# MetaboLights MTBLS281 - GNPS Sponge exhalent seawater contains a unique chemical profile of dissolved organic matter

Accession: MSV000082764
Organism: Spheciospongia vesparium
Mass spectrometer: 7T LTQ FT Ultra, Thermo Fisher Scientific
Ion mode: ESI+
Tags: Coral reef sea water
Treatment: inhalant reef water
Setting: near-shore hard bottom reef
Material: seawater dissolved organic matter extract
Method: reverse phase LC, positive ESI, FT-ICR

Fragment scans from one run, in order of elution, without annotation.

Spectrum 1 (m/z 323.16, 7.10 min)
#1 [243.9980,41]
#2 [249.1251,31]
#3 [261.0830,84]
#4 [262.1187,28]
#5 [263.0834,50]
#6 [273.1383,90]
#7 [277.0474,96]
#8 [278.1131,34]
#9 [279.1094,112]
#10 [287.1060,98]
#11 [288.1183,46]
#12 [291.0483,170]
#13 [305.0894,999]
#14 [306.2017,138]

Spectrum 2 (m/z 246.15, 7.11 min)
#1 [157.9995,22]
#2 [186.0962,31]
#3 [187.1469,39]
#4 [188.1582,26]
#5 [197.1217,90]
#6 [200.0536,78]
#7 [200.9868,24]
#8 [202.1174,37]
#9 [204.2612,36]
#10 [213.0238,208]
#11 [214.0830,85]
#12 [218.1445,59]
#13 [228.0726,999]
#14 [228.9742,119]

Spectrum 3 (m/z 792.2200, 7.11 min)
#1 [449.0742,63]
#2 [477.2601,74]
#3 [542.8949,58]
#4 [686.2578,56]
#5 [712.0958,75]
#6 [714.2502,63]
#7 [730.3124,123]
#8 [748.3318,104]
#9 [756.1938,71]
#10 [757.2070,52]
#11 [773.1227,101]
#12 [774.0428,999]
#13 [775.1729,100]
#14 [777.4688,114]

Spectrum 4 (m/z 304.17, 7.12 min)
#1 [96.8887,325]
#2 [127.9482,66]
#3 [142.0329,95]
#4 [170.9710,242]
#5 [206.0680,114]
#6 [230.0877,91]
#7 [244.1117,142]
#8 [244.9696,351]
#9 [258.1201,235]
#10 [259.2609,124]
#11 [260.1150,166]
#12 [285.1187,123]
#13 [286.0503,999]
#14 [287.0660,258]

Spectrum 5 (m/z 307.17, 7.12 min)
#1 [233.1616,45]
#2 [234.0774,48]
#3 [245.0910,61]
#4 [247.0682,56]
#5 [260.0552,57]
#6 [261.0272,107]
#7 [262.0616,64]
#8 [263.0547,162]
#9 [264.1590,50]
#10 [275.0176,58]
#11 [279.1729,51]
#12 [288.1984,213]
#13 [289.0449,999]
#14 [290.0860,257]

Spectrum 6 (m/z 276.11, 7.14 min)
#1 [175.9798,114]
#2 [188.1026,44]
#3 [202.1338,45]
#4 [214.1116,64]
#5 [215.9942,159]
#6 [230.0053,169]
#7 [231.0184,81]
#8 [232.0879,171]
#9 [233.0031,52]
#10 [240.0269,79]
#11 [248.1172,61]
#12 [257.1710,66]
#13 [258.0647,999]
#14 [259.0179,179]

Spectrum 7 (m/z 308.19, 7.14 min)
#1 [178.1802,51]
#2 [234.1067,56]
#3 [244.0876,52]
#4 [246.2358,76]
#5 [248.2103,96]
#6 [249.1649,52]
#7 [250.2624,99]
#8 [262.1111,209]
#9 [263.0936,53]
#10 [264.1223,143]
#11 [272.0724,107]
#12 [289.1826,152]
#13 [290.1425,999]
#14 [291.0782,240]

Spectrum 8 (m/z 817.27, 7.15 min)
#1 [484.3257,125]
#2 [534.2724,113]
#3 [536.8257,125]
#4 [613.6444,124]
#5 [684.3737,136]
#6 [693.5155,139]
#7 [719.1162,313]
#8 [728.1036,146]
#9 [736.7590,119]
#10 [755.2572,296]
#11 [759.8170,119]
#12 [786.1022,144]
#13 [799.0210,999]
#14 [817.2610,818]

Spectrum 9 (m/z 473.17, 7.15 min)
#1 [410.1483,59]
#2 [411.1723,63]
#3 [412.2674,89]
#4 [427.0967,84]
#5 [428.1429,113]
#6 [429.2272,109]
#7 [430.1494,80]
#8 [436.2260,51]
#9 [437.0735,184]
#10 [437.9815,48]
#11 [440.1256,52]
#12 [454.1631,542]
#13 [455.0937,999]
#14 [456.1589,268]

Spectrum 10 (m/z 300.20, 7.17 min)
#1 [236.0598,28]
#2 [238.2392,26]
#3 [240.2105,47]
#4 [254.0441,74]
#5 [255.1208,18]
#6 [256.1393,43]
#7 [258.1425,25]
#8 [264.2127,38]
#9 [268.2567,19]
#10 [272.2180,29]
#11 [281.1355,26]
#12 [282.1285,438]
#13 [283.1125,999]
#14 [290.7244,23]

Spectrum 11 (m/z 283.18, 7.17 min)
#1 [88.8809,491]
#2 [133.0029,914]
#3 [177.0296,745]
#4 [195.1491,223]
#5 [221.0191,153]
#6 [223.1149,71]
#7 [237.0553,168]
#8 [238.0276,70]
#9 [239.1400,280]
#10 [247.0524,91]
#11 [255.1273,55]
#12 [264.1917,197]
#13 [265.1139,999]
#14 [266.0401,162]

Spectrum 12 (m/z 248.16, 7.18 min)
#1 [100.0974,34]
#2 [188.1648,94]
#3 [189.0735,66]
#4 [190.2401,93]
#5 [192.1659,39]
#6 [202.0897,180]
#7 [204.1012,132]
#8 [204.9709,43]
#9 [206.0375,38]
#10 [215.9359,61]
#11 [220.0282,70]
#12 [230.1070,999]
#13 [231.0620,193]
#14 [238.8653,46]

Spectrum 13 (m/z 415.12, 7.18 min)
#1 [351.1126,47]
#2 [352.2188,43]
#3 [353.1556,63]
#4 [354.2163,48]
#5 [355.0522,51]
#6 [369.0428,119]
#7 [370.2543,97]
#8 [371.2458,142]
#9 [372.0990,41]
#10 [378.1868,57]
#11 [379.0220,195]
#12 [396.1560,276]
#13 [397.0935,999]
#14 [398.0334,183]

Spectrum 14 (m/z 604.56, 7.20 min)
#1 [515.2682,61]
#2 [541.1418,46]
#3 [544.3146,57]
#4 [558.1603,49]
#5 [559.2219,117]
#6 [560.2589,174]
#7 [561.2036,86]
#8 [568.1888,128]
#9 [569.1858,178]
#10 [573.6469,54]
#11 [585.1870,47]
#12 [586.1297,999]
#13 [587.1157,461]
#14 [595.2104,75]

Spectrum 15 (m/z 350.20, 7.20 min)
#1 [276.1879,35]
#2 [286.2190,51]
#3 [288.1052,104]
#4 [289.2815,41]
#5 [290.1397,86]
#6 [304.1458,158]
#7 [305.1999,62]
#8 [306.1976,164]
#9 [314.1135,66]
#10 [318.2081,47]
#11 [322.1309,54]
#12 [331.2599,99]
#13 [332.1761,999]
#14 [333.0982,285]

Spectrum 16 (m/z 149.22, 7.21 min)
#1 [93.1213,23]
#2 [95.0254,49]
#3 [105.9027,127]
#4 [106.9228,151]
#5 [107.9685,95]
#6 [117.0744,57]
#7 [119.1190,22]
#8 [121.0702,609]
#9 [130.9843,999]
#10 [132.0053,52]
#11 [133.0311,55]
#12 [133.9021,61]

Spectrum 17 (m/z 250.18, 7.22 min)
#1 [156.0167,420]
#2 [178.1823,70]
#3 [190.1767,126]
#4 [203.1036,57]
#5 [204.1913,128]
#6 [205.1535,78]
#7 [206.0432,117]
#8 [208.0156,65]
#9 [214.2221,53]
#10 [221.1663,181]
#11 [222.1275,82]
#12 [232.0668,999]
#13 [233.0823,193]
#14 [241.2637,47]

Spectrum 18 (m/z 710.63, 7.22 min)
#1 [489.1045,40]
#2 [531.4016,51]
#3 [630.3107,57]
#4 [635.2963,81]
#5 [666.2697,78]
#6 [667.1522,83]
#7 [674.0116,79]
#8 [674.9147,266]
#9 [678.2986,106]
#10 [679.1181,52]
#11 [682.3035,45]
#12 [692.1378,999]
#13 [693.1160,340]
#14 [700.9629,62]

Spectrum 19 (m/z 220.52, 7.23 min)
#1 [160.0921,81]
#2 [174.0274,196]
#3 [174.9010,139]
#4 [176.0390,91]
#5 [176.9848,92]
#6 [177.9759,167]
#7 [191.0902,60]
#8 [191.9462,122]
#9 [193.0017,114]
#10 [202.0546,999]
#11 [203.0522,950]
#12 [204.0749,99]
#13 [205.0149,72]
#14 [210.8839,80]

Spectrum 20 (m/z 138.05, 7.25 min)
#1 [81.8680,49]
#2 [83.0054,35]
#3 [83.9004,42]
#4 [94.1137,18]
#5 [95.0332,68]
#6 [95.8930,999]
#7 [96.9200,186]
#8 [97.9999,50]
#9 [107.9965,35]
#10 [109.9367,390]
#11 [110.9518,218]
#12 [119.8879,725]
#13 [120.8725,225]
#14 [123.0473,21]

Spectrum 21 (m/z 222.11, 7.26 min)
#1 [148.1201,33]
#2 [151.9137,18]
#3 [162.0835,26]
#4 [165.9557,30]
#5 [176.0563,25]
#6 [177.0053,11]
#7 [178.0889,16]
#8 [179.0367,12]
#9 [180.0761,26]
#10 [194.0113,37]
#11 [203.1034,103]
#12 [204.0131,999]
#13 [205.0333,23]
#14 [207.1125,11]

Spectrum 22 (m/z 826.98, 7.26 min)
#1 [468.1973,94]
#2 [585.1331,74]
#3 [699.2840,95]
#4 [703.2084,102]
#5 [752.0331,102]
#6 [753.8900,143]
#7 [764.0883,89]
#8 [783.4117,217]
#9 [790.3473,145]
#10 [791.2341,107]
#11 [795.3872,131]
#12 [804.3735,90]
#13 [808.1570,999]
#14 [809.1487,334]

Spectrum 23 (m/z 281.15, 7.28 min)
#1 [147.0074,142]
#2 [165.0537,418]
#3 [183.0159,133]
#4 [218.0499,38]
#5 [221.1963,61]
#6 [235.0436,69]
#7 [236.0809,44]
#8 [237.0614,103]
#9 [245.1342,58]
#10 [249.0547,80]
#11 [253.0915,35]
#12 [262.2279,130]
#13 [263.0456,999]
#14 [264.0407,134]

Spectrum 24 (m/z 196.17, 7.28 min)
#1 [94.9930,44]
#2 [97.9668,50]
#3 [123.9857,277]
#4 [133.1074,60]
#5 [136.0980,52]
#6 [149.9444,116]
#7 [152.9916,56]
#8 [154.0568,102]
#9 [155.0923,70]
#10 [161.1972,70]
#11 [164.0164,131]
#12 [168.1616,79]
#13 [178.0689,999]
#14 [179.0740,215]

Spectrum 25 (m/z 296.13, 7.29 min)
#1 [208.1720,65]
#2 [222.0502,50]
#3 [232.1630,221]
#4 [236.0864,134]
#5 [249.1831,45]
#6 [250.1417,170]
#7 [251.1382,82]
#8 [252.1768,68]
#9 [260.0988,77]
#10 [264.0352,42]
#11 [268.2654,72]
#12 [277.1375,438]
#13 [278.1262,999]
#14 [279.0608,94]

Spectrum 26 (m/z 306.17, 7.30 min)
#1 [190.0081,62]
#2 [246.1124,139]
#3 [247.1230,65]
#4 [248.0777,86]
#5 [260.1443,252]
#6 [261.1195,89]
#7 [262.1177,247]
#8 [263.0710,58]
#9 [270.1164,84]
#10 [278.0996,100]
#11 [287.1941,128]
#12 [288.0964,999]
#13 [289.0973,330]
#14 [296.8328,85]

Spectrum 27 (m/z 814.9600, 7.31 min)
#1 [597.7305,122]
#2 [628.1902,149]
#3 [660.5355,140]
#4 [704.6483,135]
#5 [714.3694,121]
#6 [734.3794,138]
#7 [752.2703,173]
#8 [761.0066,140]
#9 [770.0269,147]
#10 [770.5753,183]
#11 [779.1462,228]
#12 [792.6496,126]
#13 [796.1102,999]
#14 [797.0737,580]

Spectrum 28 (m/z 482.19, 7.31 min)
#1 [402.1005,50]
#2 [419.1978,49]
#3 [420.2104,99]
#4 [421.1547,64]
#5 [436.0961,96]
#6 [437.2709,78]
#7 [438.2160,169]
#8 [439.2458,60]
#9 [445.2238,110]
#10 [446.2448,184]
#11 [447.2117,62]
#12 [463.1537,548]
#13 [464.1293,999]
#14 [465.1618,267]

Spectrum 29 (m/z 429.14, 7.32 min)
#1 [365.1655,48]
#2 [366.1586,71]
#3 [366.9908,103]
#4 [369.1949,50]
#5 [375.0583,48]
#6 [383.1332,164]
#7 [384.1656,163]
#8 [385.1929,73]
#9 [393.0830,160]
#10 [397.0933,46]
#11 [410.1543,542]
#12 [411.0764,999]
#13 [412.1127,341]
#14 [420.0623,58]

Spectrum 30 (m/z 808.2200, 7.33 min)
#1 [621.0905,75]
#2 [649.7361,109]
#3 [667.6943,98]
#4 [672.7161,98]
#5 [720.3068,85]
#6 [728.1301,142]
#7 [764.3251,254]
#8 [771.4001,118]
#9 [772.1056,240]
#10 [786.3022,156]
#11 [790.1511,999]
#12 [791.3246,77]
#13 [792.2263,81]
#14 [798.8630,321]

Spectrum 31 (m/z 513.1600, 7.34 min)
#1 [449.1709,33]
#2 [451.0920,80]
#3 [459.3213,30]
#4 [467.2281,83]
#5 [468.1881,38]
#6 [469.2162,106]
#7 [470.2029,49]
#8 [476.3486,61]
#9 [477.0763,145]
#10 [478.1812,33]
#11 [481.1060,65]
#12 [494.3003,122]
#13 [495.1578,999]
#14 [496.2758,134]

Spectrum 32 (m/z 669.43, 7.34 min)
#1 [523.3047,40]
#2 [566.7778,45]
#3 [609.4544,69]
#4 [624.1462,119]
#5 [625.3019,128]
#6 [626.0720,49]
#7 [633.2118,258]
#8 [634.2119,91]
#9 [639.7641,46]
#10 [650.5725,44]
#11 [651.2000,999]
#12 [652.1141,269]
#13 [657.2997,46]
#14 [660.3658,129]

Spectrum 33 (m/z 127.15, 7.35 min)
#1 [56.9762,60]
#2 [59.9981,13]
#3 [68.0012,25]
#4 [70.9154,77]
#5 [83.0501,105]
#6 [84.9195,168]
#7 [85.8738,93]
#8 [98.8805,338]
#9 [100.0128,57]
#10 [108.8738,999]
#11 [110.0611,119]

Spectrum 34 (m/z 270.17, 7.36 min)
#1 [184.1140,37]
#2 [192.0928,662]
#3 [193.0933,57]
#4 [208.0777,82]
#5 [210.0649,594]
#6 [224.0966,250]
#7 [225.0310,41]
#8 [226.0369,72]
#9 [234.0470,896]
#10 [235.0880,50]
#11 [238.0633,134]
#12 [242.1460,46]
#13 [252.1017,999]
#14 [253.1086,97]

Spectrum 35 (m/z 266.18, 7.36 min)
#1 [152.0499,27]
#2 [178.0733,213]
#3 [192.0501,41]
#4 [194.2174,40]
#5 [204.2256,32]
#6 [206.0908,72]
#7 [208.2138,33]
#8 [220.1357,150]
#9 [222.2292,76]
#10 [230.1157,58]
#11 [234.0506,55]
#12 [238.2107,44]
#13 [248.1329,999]
#14 [249.2160,108]

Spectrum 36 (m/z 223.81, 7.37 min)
#1 [138.0658,70]
#2 [163.1171,143]
#3 [164.0731,123]
#4 [164.9671,126]
#5 [176.9736,228]
#6 [178.1778,147]
#7 [179.1099,79]
#8 [180.1012,131]
#9 [190.9523,91]
#10 [194.9797,98]
#11 [196.1044,105]
#12 [205.0342,743]
#13 [206.0904,999]
#14 [207.0134,84]

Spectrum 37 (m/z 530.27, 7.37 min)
#1 [465.9879,41]
#2 [469.1701,41]
#3 [476.1146,34]
#4 [476.9878,37]
#5 [484.0467,112]
#6 [485.2151,53]
#7 [486.1331,131]
#8 [494.1126,147]
#9 [494.9713,99]
#10 [498.1491,28]
#11 [512.0443,999]
#12 [513.0876,296]
#13 [514.0579,29]
#14 [521.4465,62]

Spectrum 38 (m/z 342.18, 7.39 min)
#1 [200.0979,39]
#2 [250.9957,95]
#3 [269.1000,710]
#4 [278.1409,43]
#5 [282.0721,89]
#6 [296.0991,94]
#7 [297.0879,57]
#8 [298.1719,160]
#9 [300.1994,322]
#10 [306.0609,98]
#11 [306.9696,62]
#12 [323.3828,40]
#13 [324.1225,999]
#14 [325.1644,186]

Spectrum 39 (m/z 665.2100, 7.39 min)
#1 [566.1423,50]
#2 [603.1132,65]
#3 [611.1786,74]
#4 [619.1509,82]
#5 [620.3017,51]
#6 [621.2079,133]
#7 [628.0212,70]
#8 [628.7261,58]
#9 [629.3674,50]
#10 [635.8161,71]
#11 [646.1791,179]
#12 [647.0873,999]
#13 [648.2210,186]
#14 [655.5675,49]

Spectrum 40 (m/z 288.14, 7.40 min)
#1 [202.1797,20]
#2 [226.1550,26]
#3 [228.1591,46]
#4 [234.1216,62]
#5 [242.1270,66]
#6 [242.9922,21]
#7 [244.1987,46]
#8 [252.1375,999]
#9 [258.0536,17]
#10 [260.1064,24]
#11 [269.1313,44]
#12 [270.0851,499]
#13 [271.1103,61]
#14 [273.0957,25]

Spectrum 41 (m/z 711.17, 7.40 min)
#1 [648.2140,100]
#2 [648.9995,66]
#3 [665.1335,104]
#4 [666.3454,93]
#5 [667.1594,127]
#6 [674.1198,77]
#7 [675.0974,254]
#8 [676.1427,115]
#9 [681.0945,62]
#10 [689.1684,65]
#11 [692.2046,485]
#12 [693.1987,999]
#13 [694.2160,124]
#14 [701.4780,129]

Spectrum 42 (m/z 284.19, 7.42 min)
#1 [206.1144,38]
#2 [210.2366,90]
#3 [222.0920,43]
#4 [224.1152,89]
#5 [225.9985,36]
#6 [238.0335,101]
#7 [239.9986,179]
#8 [241.9822,33]
#9 [248.1313,216]
#10 [248.8974,39]
#11 [252.1107,51]
#12 [256.0392,65]
#13 [266.0775,999]
#14 [266.9793,140]

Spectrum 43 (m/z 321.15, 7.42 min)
#1 [235.9214,36]
#2 [259.0992,206]
#3 [261.0775,93]
#4 [275.0981,117]
#5 [276.0708,62]
#6 [277.0566,145]
#7 [278.3407,31]
#8 [285.1642,78]
#9 [289.0508,58]
#10 [293.1241,60]
#11 [302.2190,61]
#12 [303.0736,999]
#13 [304.0854,152]
#14 [311.8792,59]

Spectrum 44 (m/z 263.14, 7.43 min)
#1 [115.9040,112]
#2 [175.1859,43]
#3 [201.1089,52]
#4 [202.1030,40]
#5 [203.0089,63]
#6 [204.0299,33]
#7 [217.0026,114]
#8 [219.0657,106]
#9 [221.0087,72]
#10 [231.0333,39]
#11 [235.1371,64]
#12 [244.1781,155]
#13 [245.0231,999]
#14 [246.0592,166]

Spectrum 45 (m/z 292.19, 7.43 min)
#1 [217.9846,35]
#2 [230.0892,62]
#3 [232.1283,70]
#4 [246.0523,166]
#5 [247.1457,83]
#6 [248.1354,95]
#7 [249.0532,52]
#8 [250.1603,28]
#9 [256.0456,85]
#10 [260.1107,40]
#11 [264.1496,30]
#12 [273.2260,34]
#13 [274.1618,999]
#14 [275.0567,197]

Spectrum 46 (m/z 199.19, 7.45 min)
#1 [84.0612,149]
#2 [96.9714,151]
#3 [139.1098,166]
#4 [153.1158,172]
#5 [153.9316,145]
#6 [156.0904,151]
#7 [156.9956,409]
#8 [157.9507,245]
#9 [163.1494,208]
#10 [167.0133,135]
#11 [171.0875,944]
#12 [180.9438,999]
#13 [182.1209,494]
#14 [190.0554,159]

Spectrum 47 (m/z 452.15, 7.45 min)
#1 [389.2549,54]
#2 [390.1838,77]
#3 [391.1753,34]
#4 [392.1159,44]
#5 [406.1132,86]
#6 [407.1299,99]
#7 [408.1641,165]
#8 [415.0932,51]
#9 [416.0089,118]
#10 [417.0178,47]
#11 [420.1140,51]
#12 [433.1509,300]
#13 [433.9797,999]
#14 [435.0278,276]

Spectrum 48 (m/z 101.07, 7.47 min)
#1 [55.9148,180]
#2 [57.0283,60]
#3 [58.9302,959]
#4 [82.9155,999]
#5 [83.9437,158]

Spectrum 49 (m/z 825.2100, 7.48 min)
#1 [727.2714,175]
#2 [737.2682,141]
#3 [751.6989,196]
#4 [763.4554,124]
#5 [767.3410,274]
#6 [781.1686,194]
#7 [789.2697,235]
#8 [792.5570,151]
#9 [793.8224,181]
#10 [798.2874,174]
#11 [806.2177,441]
#12 [806.7754,288]
#13 [807.3300,999]
#14 [808.3804,257]

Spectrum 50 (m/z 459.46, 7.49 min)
#1 [397.2468,45]
#2 [398.2241,65]
#3 [400.2327,38]
#4 [404.9867,48]
#5 [413.0542,112]
#6 [414.1939,82]
#7 [415.1654,124]
#8 [416.3148,94]
#9 [423.0822,194]
#10 [424.1478,103]
#11 [431.2526,50]
#12 [441.1069,999]
#13 [442.1965,613]
#14 [443.0863,42]

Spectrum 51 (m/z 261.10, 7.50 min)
#1 [174.0674,95]
#2 [200.0960,98]
#3 [201.0741,117]
#4 [202.2035,166]
#5 [203.0617,100]
#6 [214.0827,253]
#7 [215.0718,477]
#8 [216.0626,133]
#9 [217.0579,211]
#10 [219.0139,932]
#11 [233.0605,169]
#12 [242.0984,351]
#13 [243.0250,999]
#14 [244.0292,193]

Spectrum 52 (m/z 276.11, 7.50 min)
#1 [214.1495,47]
#2 [216.0294,67]
#3 [229.0181,39]
#4 [230.1437,144]
#5 [231.1515,44]
#6 [232.1260,127]
#7 [234.2259,56]
#8 [240.0112,73]
#9 [244.1012,37]
#10 [246.1636,39]
#11 [248.0718,49]
#12 [257.0580,67]
#13 [258.1093,999]
#14 [259.0033,131]

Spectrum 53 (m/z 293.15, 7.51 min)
#1 [147.1201,93]
#2 [193.0887,54]
#3 [229.1183,50]
#4 [231.0653,78]
#5 [232.0671,61]
#6 [233.0254,77]
#7 [247.0696,133]
#8 [248.0618,104]
#9 [249.1250,135]
#10 [257.0153,115]
#11 [261.1112,97]
#12 [274.1237,222]
#13 [275.0997,999]
#14 [276.0764,138]

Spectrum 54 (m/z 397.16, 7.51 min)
#1 [251.1641,43]
#2 [275.1498,42]
#3 [276.0766,51]
#4 [335.1555,76]
#5 [337.2240,52]
#6 [339.2097,49]
#7 [351.1036,114]
#8 [352.1804,49]
#9 [353.1442,108]
#10 [361.2094,179]
#11 [365.2519,39]
#12 [378.1959,100]
#13 [379.1106,999]
#14 [380.1238,134]

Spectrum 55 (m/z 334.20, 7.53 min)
#1 [236.0796,532]
#2 [254.1642,213]
#3 [259.9969,46]
#4 [272.1537,75]
#5 [274.0132,101]
#6 [288.0757,199]
#7 [289.1507,75]
#8 [290.1405,232]
#9 [291.1361,52]
#10 [298.0200,87]
#11 [299.1176,56]
#12 [302.0568,48]
#13 [316.1259,999]
#14 [316.9883,252]

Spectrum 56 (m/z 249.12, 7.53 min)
#1 [175.0924,23]
#2 [188.0008,66]
#3 [189.0508,33]
#4 [189.9852,24]
#5 [193.0360,22]
#6 [203.0603,166]
#7 [204.0600,27]
#8 [205.0966,95]
#9 [206.9640,36]
#10 [221.0873,21]
#11 [230.0770,52]
#12 [231.0406,999]
#13 [232.0372,64]
#14 [239.7845,26]

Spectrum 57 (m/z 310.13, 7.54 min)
#1 [220.1125,62]
#2 [246.0732,67]
#3 [248.2482,161]
#4 [249.2455,66]
#5 [250.1424,115]
#6 [263.1858,55]
#7 [264.1147,234]
#8 [266.1724,265]
#9 [267.1274,52]
#10 [274.1739,106]
#11 [282.1006,78]
#12 [291.1811,508]
#13 [292.1578,999]
#14 [293.1140,99]

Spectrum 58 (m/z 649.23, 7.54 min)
#1 [569.1388,80]
#2 [587.2048,105]
#3 [588.0820,84]
#4 [595.1800,65]
#5 [596.0489,84]
#6 [604.2972,105]
#7 [605.2844,136]
#8 [612.2185,64]
#9 [613.0193,127]
#10 [630.3140,359]
#11 [631.0599,999]
#12 [631.7487,143]
#13 [632.3558,88]
#14 [640.3680,76]

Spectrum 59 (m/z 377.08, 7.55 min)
#1 [176.9718,62]
#2 [259.0543,77]
#3 [314.1354,75]
#4 [315.1287,70]
#5 [316.1149,88]
#6 [317.0484,96]
#7 [330.1768,84]
#8 [331.0744,109]
#9 [332.1985,199]
#10 [333.1146,165]
#11 [341.0931,116]
#12 [358.1250,783]
#13 [359.0627,999]
#14 [360.0903,164]

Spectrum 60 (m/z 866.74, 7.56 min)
#1 [365.7461,59]
#2 [445.4840,47]
#3 [750.3871,60]
#4 [752.5182,64]
#5 [754.3159,100]
#6 [796.8107,87]
#7 [812.9802,65]
#8 [822.1006,333]
#9 [830.5738,107]
#10 [835.5834,92]
#11 [838.9188,64]
#12 [847.6528,192]
#13 [848.2100,999]
#14 [849.0790,162]
